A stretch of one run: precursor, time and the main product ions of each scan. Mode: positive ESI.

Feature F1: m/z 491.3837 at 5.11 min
strong (>30%): 491.385
medium (5-30%): 59.062
weak (<5%): 473.263 389.340 101.105 101.075 100.110

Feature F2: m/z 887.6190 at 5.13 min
strong (>30%): 455.309 870.511 857.494 853.535 627.538 387.286 631.440 88.115
medium (5-30%): 385.265 386.283 455.282 852.523 388.297 385.285 88.107 104.104

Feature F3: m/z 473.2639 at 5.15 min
strong (>30%): 473.262
medium (5-30%): 413.265 417.165 59.064 438.415 413.285
weak (<5%): 417.142 83.063 361.092

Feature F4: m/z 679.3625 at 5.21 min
strong (>30%): 679.364
medium (5-30%): 184.072
weak (<5%): 59.062 185.077 677.338

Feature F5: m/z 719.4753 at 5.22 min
strong (>30%): 719.467 219.167 184.072 702.454
medium (5-30%): 441.307 441.291 496.278 441.273 702.480 301.132
weak (<5%): 701.547

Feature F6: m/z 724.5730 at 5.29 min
strong (>30%): 665.469 541.479
medium (5-30%): 540.478 664.466
weak (<5%): 330.281 622.343 722.233 707.482

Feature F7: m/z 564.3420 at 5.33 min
strong (>30%): 564.343 413.326 346.176 547.388
medium (5-30%): 529.384 219.181 219.168 263.128 483.418 260.158 547.422 129.058
weak (<5%): 260.174

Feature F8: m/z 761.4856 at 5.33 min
strong (>30%): 576.509
medium (5-30%): 219.174 575.500
weak (<5%): 688.412 632.322 744.458 688.387 620.479

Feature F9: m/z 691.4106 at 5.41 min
strong (>30%): 691.403 413.266
medium (5-30%): 301.141 184.074
weak (<5%): 413.306 571.295

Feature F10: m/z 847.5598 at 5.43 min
strong (>30%): 847.561
medium (5-30%): 770.521 830.531 552.344 774.468 219.177 686.366
weak (<5%): 574.275 770.476 163.116 630.306 574.251 334.172 442.191 760.423 205.151 334.181 760.452 556.284 830.497 97.063 177.124

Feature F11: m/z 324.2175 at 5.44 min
strong (>30%): 324.220 149.025
medium (5-30%): 149.016 279.162 279.147 86.097
weak (<5%): 279.178 81.069 205.083 113.055 99.078

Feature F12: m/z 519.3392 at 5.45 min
strong (>30%): 330.287 129.103
medium (5-30%): 87.059

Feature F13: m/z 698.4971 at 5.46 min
strong (>30%): 698.499
medium (5-30%): 653.448 681.536 119.086 653.428
weak (<5%): 653.474 59.066

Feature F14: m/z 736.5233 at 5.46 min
strong (>30%): 736.524 595.466 678.503
medium (5-30%): 734.210 595.493
weak (<5%): 283.290 184.081 595.524 551.482 116.143 135.118

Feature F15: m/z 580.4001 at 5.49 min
strong (>30%): 413.304 302.143 301.143
medium (5-30%): 133.063 429.300 563.363
weak (<5%): 563.383 439.407

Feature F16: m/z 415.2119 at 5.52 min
strong (>30%): 415.212 119.086
medium (5-30%): 364.254 303.155 397.367

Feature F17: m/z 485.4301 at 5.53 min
strong (>30%): 485.435
medium (5-30%): 59.063 467.459
weak (<5%): 88.113

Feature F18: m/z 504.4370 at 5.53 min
strong (>30%): 504.433
weak (<5%): 431.270 391.293

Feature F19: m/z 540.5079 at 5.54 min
strong (>30%): 540.509
medium (5-30%): 59.066 59.061 88.116 165.088
weak (<5%): 523.410 523.388 523.430

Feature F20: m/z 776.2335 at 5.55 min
strong (>30%): 776.237 445.127 593.452
medium (5-30%): 717.462 355.068 371.101 503.100 341.011 281.054 603.517 591.527 429.108 717.428 590.534 355.099
weak (<5%): 221.088 602.529 429.083 297.084 146.984 503.118

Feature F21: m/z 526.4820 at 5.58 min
strong (>30%): 526.487
medium (5-30%): 85.031 468.403 491.405
weak (<5%): 467.405

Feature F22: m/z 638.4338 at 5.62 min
strong (>30%): 638.434 621.305
medium (5-30%): 88.113 509.184 565.243
weak (<5%): 453.118 335.176 279.115 223.056 271.204 215.143 432.169

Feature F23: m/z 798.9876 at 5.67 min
strong (>30%): 391.286 613.529
medium (5-30%): 614.479 264.264 614.544 392.310

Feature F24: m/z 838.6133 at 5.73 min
strong (>30%): 780.553 697.509
medium (5-30%): 578.522 653.543 184.073 696.500
weak (<5%): 577.519 695.497

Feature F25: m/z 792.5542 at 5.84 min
strong (>30%): 792.554
medium (5-30%): 649.516 607.547 605.538 184.073
weak (<5%): 775.538 606.541 603.543 604.544 705.580 339.283 616.376 493.386 634.415 647.434 703.557 790.068

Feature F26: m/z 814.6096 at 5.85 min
strong (>30%): 756.556
medium (5-30%): 629.543 673.512 184.073 628.538
weak (<5%): 672.502 756.627

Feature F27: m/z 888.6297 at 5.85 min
strong (>30%): 628.536 830.570
medium (5-30%): 703.564 627.536 341.306 611.529 342.307
weak (<5%): 184.074 871.558

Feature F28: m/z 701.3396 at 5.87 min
strong (>30%): 575.504
medium (5-30%): 184.072
weak (<5%): 521.519 575.553 539.501 603.561 445.271

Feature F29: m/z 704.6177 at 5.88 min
strong (>30%): 184.072 185.075
medium (5-30%): 686.566 702.330 124.999
weak (<5%): 86.098

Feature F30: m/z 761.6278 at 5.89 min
strong (>30%): 703.572
medium (5-30%): 184.072 576.517 620.537
weak (<5%): 577.526

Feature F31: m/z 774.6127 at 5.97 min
strong (>30%): 589.521 648.499
medium (5-30%): 445.266 577.517 184.071 339.291 313.274 633.510 385.276
weak (<5%): 575.516 626.527 716.558 388.262 698.561 390.271 601.517 595.512 647.510

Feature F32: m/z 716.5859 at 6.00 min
strong (>30%): 184.073 698.555 575.498
medium (5-30%): 536.504 601.516 518.492 264.270 573.493
weak (<5%): 714.264 699.467 236.234 699.516 252.267 506.487 520.501

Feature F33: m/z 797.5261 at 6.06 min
strong (>30%): 797.534
medium (5-30%): 702.276 184.075 186.079
weak (<5%): 194.999 311.272 625.498 195.012 390.303

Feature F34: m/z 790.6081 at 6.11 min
strong (>30%): 732.554 605.541
medium (5-30%): 184.072 604.538 603.533
weak (<5%): 649.515 369.353

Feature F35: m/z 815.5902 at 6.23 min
strong (>30%): 630.554
medium (5-30%): 629.546
weak (<5%): 674.521

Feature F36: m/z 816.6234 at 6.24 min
strong (>30%): 758.569
medium (5-30%): 631.550 184.072
weak (<5%): 630.551

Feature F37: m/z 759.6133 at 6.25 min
strong (>30%): 184.073 185.076
medium (5-30%): 757.144 125.000
weak (<5%): 86.097 497.343

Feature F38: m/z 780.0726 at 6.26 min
strong (>30%): 759.580 758.578 597.484 623.506 184.072 760.570 721.457
medium (5-30%): 579.531 721.485 721.553 623.534 721.473 721.503 624.498 575.498 146.986 721.575 758.537
weak (<5%): 624.525

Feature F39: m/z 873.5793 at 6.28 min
strong (>30%): 613.558
medium (5-30%): 758.568 873.573 758.602 649.528 184.070 605.548
weak (<5%): 856.631 594.597

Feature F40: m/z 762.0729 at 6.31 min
strong (>30%): 184.073 185.075
medium (5-30%): 186.077 577.519 340.294 564.553 758.567
weak (<5%): 125.004 187.082 582.537 759.117

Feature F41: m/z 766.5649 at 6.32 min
strong (>30%): 625.512
medium (5-30%): 581.540 624.511 580.538 623.505
weak (<5%): 579.526

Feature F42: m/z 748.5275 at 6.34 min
strong (>30%): 748.536
medium (5-30%): 361.275 388.262 607.507 184.073
weak (<5%): 484.282 730.518 563.536 185.075 203.179 269.230 605.543 290.283 330.281 579.525 186.077 171.117

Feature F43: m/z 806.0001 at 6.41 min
strong (>30%): 747.572 184.074
medium (5-30%): 606.544 606.570 605.560
weak (<5%): 746.555 746.595 718.599 622.495 621.496 747.479

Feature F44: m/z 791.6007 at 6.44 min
strong (>30%): 606.554
medium (5-30%): 605.552 650.523

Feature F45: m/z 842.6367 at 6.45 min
strong (>30%): 784.587 842.628
medium (5-30%): 657.574 184.073
weak (<5%): 701.545 656.573

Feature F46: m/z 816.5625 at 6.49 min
strong (>30%): 816.568 675.535 631.566
medium (5-30%): 184.072
weak (<5%): 758.571

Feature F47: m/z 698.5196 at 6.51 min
strong (>30%): 698.516
medium (5-30%): 309.239 557.477 390.284 390.268 335.260 364.259 311.249
weak (<5%): 681.518 432.245 119.088 681.502 557.503 392.295 95.089 681.468 415.207 149.134 313.274 292.299 480.305 681.421

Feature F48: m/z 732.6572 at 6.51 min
strong (>30%): 184.073 185.076
medium (5-30%): 714.599 730.267 125.000
weak (<5%): 86.097

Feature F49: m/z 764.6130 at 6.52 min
strong (>30%): 579.533 623.499
medium (5-30%): 764.613 721.484 184.072
weak (<5%): 601.521

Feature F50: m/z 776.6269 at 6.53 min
strong (>30%): 591.534 718.576
medium (5-30%): 184.071
weak (<5%): 635.521 635.538 718.625 754.590 607.509 603.539

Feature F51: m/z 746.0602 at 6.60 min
strong (>30%): 727.593 565.537 547.527
medium (5-30%): 184.073 264.267 728.600 265.271 549.487 734.566 564.535 735.576 535.527
weak (<5%): 546.526 313.273 583.550 311.256 548.529 566.533 567.502 252.267 185.076 549.535

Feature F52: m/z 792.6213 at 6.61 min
strong (>30%): 607.557 734.570 651.535 184.073
medium (5-30%): 606.554 605.549
weak (<5%): 365.303 790.046

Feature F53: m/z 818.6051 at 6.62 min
strong (>30%): 760.588 818.611
medium (5-30%): 184.073 633.574 677.548

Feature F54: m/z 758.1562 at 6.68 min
strong (>30%): 184.072
weak (<5%): 185.071 755.611 125.004 339.286 739.614

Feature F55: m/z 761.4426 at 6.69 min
strong (>30%): 184.072 185.075
medium (5-30%): 759.161 125.000 184.962
weak (<5%): 86.098 497.345 496.338 184.856 578.524 166.062

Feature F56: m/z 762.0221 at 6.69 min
strong (>30%): 184.073 185.076
medium (5-30%): 125.000
weak (<5%): 759.155 86.098

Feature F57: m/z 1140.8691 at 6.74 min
strong (>30%): 760.586 761.601
medium (5-30%): 750.557 761.576 762.587 750.534
weak (<5%): 184.073 760.646 750.593

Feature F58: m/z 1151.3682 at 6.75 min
strong (>30%): 782.564 1151.363 760.579
medium (5-30%): 782.609 184.074 760.542 723.520 786.578 599.483 761.598 761.559 723.463

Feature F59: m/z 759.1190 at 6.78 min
strong (>30%): 184.073
medium (5-30%): 185.074
weak (<5%): 740.604 124.999 734.559 578.540

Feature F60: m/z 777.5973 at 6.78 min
strong (>30%): 636.543 390.306 388.289 389.306 387.288 592.571
medium (5-30%): 391.281 389.265 184.073 759.553 635.529 513.315
weak (<5%): 511.307

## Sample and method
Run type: pooled QC
Dataset: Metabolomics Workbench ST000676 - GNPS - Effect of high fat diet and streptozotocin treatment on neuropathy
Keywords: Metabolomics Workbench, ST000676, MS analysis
